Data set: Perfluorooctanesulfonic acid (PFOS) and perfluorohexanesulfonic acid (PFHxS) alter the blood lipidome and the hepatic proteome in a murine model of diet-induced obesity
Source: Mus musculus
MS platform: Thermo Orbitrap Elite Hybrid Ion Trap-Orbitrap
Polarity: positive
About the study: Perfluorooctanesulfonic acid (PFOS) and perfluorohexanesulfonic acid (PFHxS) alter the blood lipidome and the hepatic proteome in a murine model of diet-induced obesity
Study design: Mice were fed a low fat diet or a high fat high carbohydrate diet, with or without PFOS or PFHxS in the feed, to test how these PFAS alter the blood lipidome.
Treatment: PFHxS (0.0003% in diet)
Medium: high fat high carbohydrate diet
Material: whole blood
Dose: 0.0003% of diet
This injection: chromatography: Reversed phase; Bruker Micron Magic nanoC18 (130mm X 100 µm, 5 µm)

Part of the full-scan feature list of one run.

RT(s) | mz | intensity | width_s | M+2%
815 | 452.870 | 1.8e3 | 12 | -
815 | 450.873 | 1.1e3 | 10 | -
820 | 507.101 | 8.6e2 | 95 | -
833 | 371.315 | 1.2e3 | 18 | -
833 | 653.143 | 6.6e2 | 37 | -
836 | 428.891 | 2.0e3 | 7 | -
838 | 832.821 | 9.4e2 | 54 | -
844 | 369.129 | 1.0e3 | 22 | -
851 | 760.219 | 7.5e2 | 27 | -
858 | 430.888 | 9.3e3 | 7 | 74
858 | 428.891 | 4.1e3 | 7 | -
858 | 454.867 | 3.4e3 | 7 | -
858 | 452.870 | 2.8e3 | 9 | -
858 | 434.882 | 2.3e3 | 9 | -
858 | 450.873 | 1.7e3 | 10 | -
858 | 436.879 | 1.0e3 | 12 | -
858 | 670.174 | 7.0e2 | 43 | -
875 | 375.095 | 6.6e2 | 16 | -
882 | 452.870 | 1.6e3 | 13 | -
882 | 454.867 | 1.3e3 | 12 | -
882 | 407.096 | 7.7e2 | 18 | -
883 | 432.885 | 4.6e3 | 7 | -
883 | 450.873 | 6.8e2 | 35 | -
885 | 787.780 | 7.6e2 | 40 | -
886 | 393.297 | 3.4e3 | 36 | -
894 | 357.073 | 8.4e2 | 13 | -
895 | 356.073 | 1.9e3 | 158 | -
899 | 432.885 | 3.3e3 | 18 | -
899 | 428.891 | 2.3e3 | 18 | -
899 | 414.902 | 6.9e2 | 68 | -
913 | 369.122 | 7.9e2 | 5 | -
918 | 736.843 | 1.2e3 | 153 | -
919 | 600.869 | 7.1e2 | 49 | -
925 | 832.821 | 1.1e3 | 146 | -
929 | 838.838 | 1.2e3 | 65 | -
929 | 923.816 | 9.4e2 | 78 | -
934 | 872.819 | 9.4e2 | 44 | -
937 | 394.301 | 9.3e2 | 19 | -
937 | 413.155 | 6.7e2 | 18 | -
939 | 580.123 | 7.3e2 | 44 | -
